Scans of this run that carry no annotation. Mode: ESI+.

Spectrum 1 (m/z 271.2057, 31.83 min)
55.042   425, 57.011   533, 69.064   408, 71.083   349, 80.968   510, 88.034   642, 95.030   315, 130.056   416, 142.036   1000, 147.157   496, 197.151   425, 211.100   578, 215.205   449, 229.090   805

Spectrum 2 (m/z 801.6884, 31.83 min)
125.058   21, 184.118   1000, 184.968   298, 185.994   102

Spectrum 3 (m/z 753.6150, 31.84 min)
86.099   41, 124.984   14, 184.038   1000, 185.083   264, 186.099   103, 570.565   54, 572.511   12

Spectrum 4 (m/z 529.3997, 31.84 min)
59.973   12, 86.053   60, 102.115   76, 104.105   728, 184.026   1000, 258.166   29, 346.330   25, 511.461   194

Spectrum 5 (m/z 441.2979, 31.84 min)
56.995   75, 83.071   78, 99.030   1000, 109.120   126, 153.130   113, 159.057   161, 180.993   212, 199.064   72, 203.207   127, 265.171   115, 329.042   100, 352.077   295, 381.355   226, 385.062   118

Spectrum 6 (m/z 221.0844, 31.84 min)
56.969   48, 73.005   207, 75.028   86, 91.004   136, 92.059   29, 93.009   70, 95.090   29, 121.120   46, 135.040   46, 149.014   1000, 163.091   24, 177.080   82, 205.227   27, 208.897   69

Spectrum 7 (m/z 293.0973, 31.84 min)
56.908   101, 58.941   91, 71.074   63, 81.052   76, 97.073   56, 101.031   803, 123.114   1000, 148.928   277, 181.008   77, 190.979   50, 196.892   68, 197.202   116, 233.015   80, 275.127   62

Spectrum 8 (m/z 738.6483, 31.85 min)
86.039   35, 124.993   21, 184.019   1000, 185.092   174, 186.027   84, 313.374   61, 453.481   32, 467.228   57, 535.519   21, 551.516   43, 557.447   23, 599.513   132, 617.848   28, 681.479   53

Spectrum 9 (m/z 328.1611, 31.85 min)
56.984   84, 68.942   56, 71.016   48, 73.016   55, 85.056   35, 91.056   35, 99.051   158, 152.950   41, 174.924   55, 221.063   676, 225.002   236, 226.914   45, 234.020   83, 239.096   1000

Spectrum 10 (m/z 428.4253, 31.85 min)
56.977   120, 71.023   199, 72.012   43, 81.061   39, 97.100   37, 121.079   110, 122.117   67, 139.025   288, 140.132   167, 149.094   33, 185.068   242, 186.065   146, 203.063   1000, 204.103   589

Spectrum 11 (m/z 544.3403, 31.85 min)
86.082   63, 102.134   39, 104.090   622, 117.877   36, 183.969   1000, 201.819   33, 339.264   36, 355.141   107, 383.334   131, 460.662   32, 485.243   180, 526.285   86, 526.712   53, 527.463   76

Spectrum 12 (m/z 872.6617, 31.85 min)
86.075   125, 95.081   186, 147.005   150, 150.983   532, 161.020   129, 175.108   147, 184.139   1000, 187.040   130, 263.267   221, 621.673   114, 689.657   174, 692.710   124, 813.615   500, 814.014   134

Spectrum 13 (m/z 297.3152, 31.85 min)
54.903   305, 56.960   349, 68.991   234, 71.084   190, 73.078   305, 81.081   224, 91.035   250, 93.097   176, 111.097   158, 225.022   385, 226.053   162, 227.011   1000, 279.204   176, 283.089   240

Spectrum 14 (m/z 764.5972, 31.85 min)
146.953   77, 184.021   145, 185.089   33, 186.057   31, 600.548   34, 618.630   17, 623.490   21, 640.645   1000

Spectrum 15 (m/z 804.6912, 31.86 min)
87.101   13, 104.126   13, 124.954   16, 147.000   48, 184.122   1000, 185.084   365, 186.063   245, 187.090   24, 599.578   24, 621.578   245, 745.545   90

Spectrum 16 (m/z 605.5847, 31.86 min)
69.020   45, 71.033   74, 80.999   88, 82.982   81, 95.076   87, 97.078   65, 225.179   57, 252.295   37, 253.195   53, 265.141   46, 272.259   45, 299.276   962, 346.363   1000, 570.601   908

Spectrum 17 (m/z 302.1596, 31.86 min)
54.938   78, 71.097   47, 81.079   77, 93.090   46, 99.117   1000, 102.063   102, 109.075   59, 123.108   54, 140.977   95, 145.093   51, 163.024   59, 212.880   52, 213.215   75, 267.100   44

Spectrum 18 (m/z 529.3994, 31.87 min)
86.087   70, 102.109   78, 105.099   145, 123.029   29, 184.027   1000, 185.016   247, 201.957   54, 284.828   32, 347.171   36, 369.311   123, 397.410   30, 453.328   38, 477.297   31, 512.444   247

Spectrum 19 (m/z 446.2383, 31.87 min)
72.969   238, 91.021   207, 98.994   933, 149.083   199, 149.965   100, 167.000   119, 202.827   119, 203.175   244, 204.107   357, 205.105   135, 325.858   87, 341.985   151, 359.016   268, 360.013   1000

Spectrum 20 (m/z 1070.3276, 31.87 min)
149.041   239, 285.047   531, 299.058   567, 299.961   238, 300.957   144, 355.098   1000, 356.007   515, 357.064   413, 358.211   242, 359.168   628, 360.072   254, 373.093   172, 429.996   182, 431.960   154

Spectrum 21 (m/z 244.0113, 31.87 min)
54.951   894, 56.958   69, 69.069   38, 73.003   301, 83.014   1000, 114.092   56, 121.023   49, 141.061   61, 157.921   43, 160.120   159, 180.001   45, 188.093   101, 215.946   106, 225.868   38

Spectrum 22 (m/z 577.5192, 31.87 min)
67.026   371, 69.029   447, 71.057   431, 81.037   569, 85.085   418, 95.073   1000, 97.076   392, 109.078   591, 111.010   229, 121.137   398, 123.014   242, 137.035   249, 264.241   238, 265.220   626

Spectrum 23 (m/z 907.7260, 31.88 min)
85.945   76, 86.983   19, 125.010   36, 184.065   1000, 185.078   306, 185.984   254, 186.894   15, 187.215   21, 304.070   13, 306.069   22, 630.814   14, 790.729   20, 819.778   12, 907.738   75

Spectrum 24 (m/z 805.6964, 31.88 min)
86.097   165, 147.024   218, 184.086   962, 185.079   344, 186.071   291, 187.061   51, 551.209   25, 552.298   44, 600.560   94, 608.472   27, 621.540   117, 622.501   1000, 746.545   434, 747.004   26

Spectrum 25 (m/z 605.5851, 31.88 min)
95.027   74, 96.004   45, 135.071   67, 137.145   58, 265.253   107, 266.179   59, 283.308   74, 299.294   454, 300.249   463, 346.312   424, 347.315   555, 550.538   44, 571.627   1000, 588.602   61

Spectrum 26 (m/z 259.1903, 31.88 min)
54.926   462, 56.973   874, 69.060   391, 71.000   392, 80.983   407, 100.975   446, 109.139   409, 111.133   538, 122.945   1000, 149.009   365, 175.110   479, 199.047   419, 203.169   406, 241.300   478

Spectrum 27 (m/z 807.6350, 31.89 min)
86.100   73, 124.971   15, 146.954   46, 184.052   1000, 185.071   137, 602.586   39, 624.587   214, 748.599   101

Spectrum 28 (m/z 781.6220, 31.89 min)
86.042   205, 86.976   46, 146.955   521, 147.895   24, 184.091   792, 185.069   85, 279.283   35, 465.340   27, 575.634   55, 576.478   334, 597.455   139, 598.588   1000, 721.494   38, 722.537   624

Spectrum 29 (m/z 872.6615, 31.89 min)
93.042   225, 146.934   318, 151.000   205, 174.934   232, 184.081   1000, 261.948   189, 339.274   182, 403.168   183, 422.223   188, 668.470   162, 690.604   550, 693.496   259, 814.457   350, 814.912   207

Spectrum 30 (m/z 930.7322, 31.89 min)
86.050   81, 103.965   82, 104.935   73, 183.874   317, 184.195   1000, 185.163   345, 305.955   308, 321.059   67, 554.222   77, 630.291   107, 640.580   78, 647.451   106, 650.580   125, 815.544   203

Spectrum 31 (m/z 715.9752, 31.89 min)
356.680   218, 384.748   771, 399.709   294, 426.730   833, 441.974   201, 468.964   636, 483.812   292, 510.903   1000, 514.705   209, 542.878   409, 564.887   271, 578.955   612, 591.943   203, 605.953   462

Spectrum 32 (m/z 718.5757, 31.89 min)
85.988   19, 184.150   1000, 185.044   170, 238.972   36, 358.894   38, 359.265   25, 427.240   33, 429.082   37, 430.797   19, 481.974   21, 497.999   24, 578.564   91, 583.096   17, 701.647   40

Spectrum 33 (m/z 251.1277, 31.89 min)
56.966   156, 59.036   1000, 68.978   40, 95.032   134, 99.012   306, 117.067   43, 119.996   93, 149.010   318, 153.035   100, 177.021   43, 191.154   47, 209.176   42, 232.863   72, 233.202   78

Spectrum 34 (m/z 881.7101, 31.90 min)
86.088   32, 104.135   40, 123.028   15, 125.011   24, 184.039   1000, 185.077   323, 186.080   207, 187.082   25, 305.981   44, 597.437   16, 604.581   26, 640.572   20, 764.708   19, 823.522   14

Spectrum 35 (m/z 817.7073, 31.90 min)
86.067   62, 109.141   11, 125.089   15, 147.064   66, 184.062   1000, 185.055   257, 185.998   95, 510.432   11, 552.855   16, 634.606   54, 671.474   15, 671.797   11, 693.640   82, 758.588   81

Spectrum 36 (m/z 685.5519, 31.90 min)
183.964   96, 225.058   129, 282.232   128, 283.253   125, 300.299   111, 341.251   68, 356.104   114, 359.146   96, 360.273   80, 429.170   115, 570.611   1000, 571.197   70, 649.630   111, 667.697   679

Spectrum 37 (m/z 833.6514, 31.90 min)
86.075   143, 124.975   24, 146.950   173, 183.777   19, 184.108   557, 184.967   63, 341.415   23, 470.296   15, 628.608   63, 649.521   75, 650.205   25, 650.679   1000, 774.583   474, 775.195   20

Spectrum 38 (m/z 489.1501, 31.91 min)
95.063   165, 102.051   163, 104.979   898, 122.914   729, 148.994   153, 167.054   191, 224.803   151, 254.958   192, 328.215   215, 377.232   393, 400.966   215, 411.110   376, 418.951   1000, 471.364   183

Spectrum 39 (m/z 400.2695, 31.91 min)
56.976   671, 71.065   297, 83.041   278, 88.114   350, 100.993   302, 111.046   421, 129.147   391, 151.002   343, 199.141   287, 249.227   641, 267.243   1000, 277.169   823, 295.165   377, 400.274   907

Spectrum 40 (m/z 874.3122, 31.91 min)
85.021   50, 146.940   158, 184.032   51, 314.256   136, 669.696   147, 691.655   482, 692.192   21, 815.722   1000, 816.664   19

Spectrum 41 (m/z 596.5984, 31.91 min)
88.065   128, 184.191   35, 196.086   39, 230.982   45, 266.192   65, 268.256   51, 311.350   52, 312.331   48, 327.236   42, 465.854   42, 525.470   77, 543.638   96, 560.639   62, 578.611   1000

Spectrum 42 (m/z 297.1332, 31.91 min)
54.961   500, 57.015   295, 68.960   248, 71.052   171, 73.048   284, 81.054   299, 83.076   194, 91.041   192, 95.026   146, 97.012   187, 133.108   144, 225.098   470, 227.034   1000, 283.010   172

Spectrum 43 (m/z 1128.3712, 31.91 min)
149.096   66, 223.078   94, 224.831   164, 281.092   61, 283.089   65, 284.938   441, 299.151   652, 355.044   1000, 358.992   308, 370.992   108, 429.065   169, 489.054   94, 502.843   102, 648.608   62

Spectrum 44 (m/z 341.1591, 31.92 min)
56.965   107, 66.968   22, 71.097   39, 73.043   520, 74.950   23, 81.056   40, 83.066   28, 85.095   43, 91.087   584, 95.069   25, 99.007   1000, 123.145   22, 239.284   25, 325.008   202

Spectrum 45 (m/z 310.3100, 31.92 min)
55.032   135, 56.912   323, 59.012   699, 69.065   335, 81.035   141, 83.100   275, 95.007   166, 97.091   239, 100.931   1000, 107.029   117, 111.059   138, 149.116   248, 250.027   116, 265.088   291

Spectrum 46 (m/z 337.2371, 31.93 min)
56.959   604, 68.937   425, 81.060   444, 83.016   461, 87.056   474, 97.023   277, 109.102   351, 123.096   325, 220.965   613, 221.274   414, 249.150   1000, 276.991   313, 295.189   307, 319.145   337

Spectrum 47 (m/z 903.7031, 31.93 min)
86.047   85, 125.081   28, 146.898   37, 184.109   1000, 185.042   151, 310.336   29, 528.326   35, 619.467   41, 633.441   27, 652.376   27, 652.694   25, 716.432   25, 844.407   34, 844.740   33

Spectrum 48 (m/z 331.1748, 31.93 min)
54.933   64, 57.038   166, 71.068   99, 85.063   78, 90.999   110, 98.987   1000, 107.955   119, 117.090   80, 149.028   121, 175.029   123, 176.952   82, 229.045   340, 271.149   236, 313.325   99

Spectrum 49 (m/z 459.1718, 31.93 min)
72.959   186, 148.956   374, 149.954   238, 158.959   827, 167.067   449, 222.075   314, 225.051   744, 226.036   440, 239.106   304, 239.777   196, 240.151   266, 299.063   480, 300.133   560, 383.260   1000

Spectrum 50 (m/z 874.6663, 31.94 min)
85.097   17, 86.100   115, 87.029   11, 104.096   12, 125.031   20, 146.984   69, 184.066   1000, 671.693   66, 692.700   46, 693.701   174, 816.646   31, 817.618   429, 818.237   18

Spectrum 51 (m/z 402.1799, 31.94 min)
99.048   1000, 100.100   400, 149.005   162, 171.202   224, 221.141   279, 222.066   333, 225.041   529, 225.961   526, 239.241   237, 240.109   412, 295.089   124, 296.139   458, 299.897   259, 314.130   144

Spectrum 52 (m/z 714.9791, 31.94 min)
355.691   393, 383.681   404, 384.024   233, 398.829   338, 424.794   225, 425.813   442, 440.694   213, 467.887   705, 482.720   334, 509.930   1000, 541.904   259, 577.934   497, 590.896   319, 605.000   478

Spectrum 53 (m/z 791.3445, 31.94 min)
124.876   16, 146.967   32, 184.107   1000, 185.121   36, 186.056   28, 262.243   21, 264.282   95, 314.358   128, 315.346   209, 609.674   22, 651.387   46, 668.709   41, 733.648   41, 775.370   88

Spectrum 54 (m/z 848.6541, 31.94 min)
86.057   82, 124.905   27, 146.912   21, 162.894   25, 184.054   1000, 283.281   17, 665.595   55, 668.652   113, 686.820   34, 721.598   27, 780.501   22, 781.028   15, 788.526   16, 789.639   129

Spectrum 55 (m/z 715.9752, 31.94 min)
385.687   435, 386.059   292, 399.669   323, 426.787   408, 427.751   858, 442.684   454, 469.792   865, 484.703   367, 511.844   1000, 515.803   344, 543.712   322, 565.838   323, 579.934   816, 607.069   435

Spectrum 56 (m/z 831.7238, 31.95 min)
86.047   51, 124.966   18, 146.976   24, 184.050   1000, 185.037   135, 186.113   36, 626.555   16, 648.574   194, 772.544   59

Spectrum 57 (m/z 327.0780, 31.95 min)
56.929   116, 67.035   64, 73.005   137, 91.005   78, 99.012   336, 153.000   72, 153.856   91, 221.024   665, 224.981   387, 226.856   78, 234.021   122, 238.987   1000, 252.073   58, 265.068   59

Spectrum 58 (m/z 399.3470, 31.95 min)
57.016   889, 71.071   330, 100.992   283, 111.082   543, 128.986   359, 129.971   259, 198.972   727, 221.076   279, 249.113   733, 267.208   1000, 277.048   417, 356.709   642, 358.743   478, 372.761   728

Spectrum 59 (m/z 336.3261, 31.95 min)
56.916   555, 94.980   595, 97.111   1000, 97.984   322, 100.006   385, 109.127   449, 133.158   541, 139.088   627, 148.961   667, 150.976   322, 163.202   383, 191.142   343, 318.244   346, 319.332   955

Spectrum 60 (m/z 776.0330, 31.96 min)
184.052   394, 315.304   327, 316.320   406, 426.850   558, 441.787   254, 468.844   501, 483.901   203, 510.890   1000, 514.849   548, 526.964   225, 542.896   358, 578.929   469, 606.005   337, 716.049   467

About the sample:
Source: Homo sapiens
Instrument: Orbitrap Eclipse
Method: MS/MS in quadrupole linear ion trap
Material: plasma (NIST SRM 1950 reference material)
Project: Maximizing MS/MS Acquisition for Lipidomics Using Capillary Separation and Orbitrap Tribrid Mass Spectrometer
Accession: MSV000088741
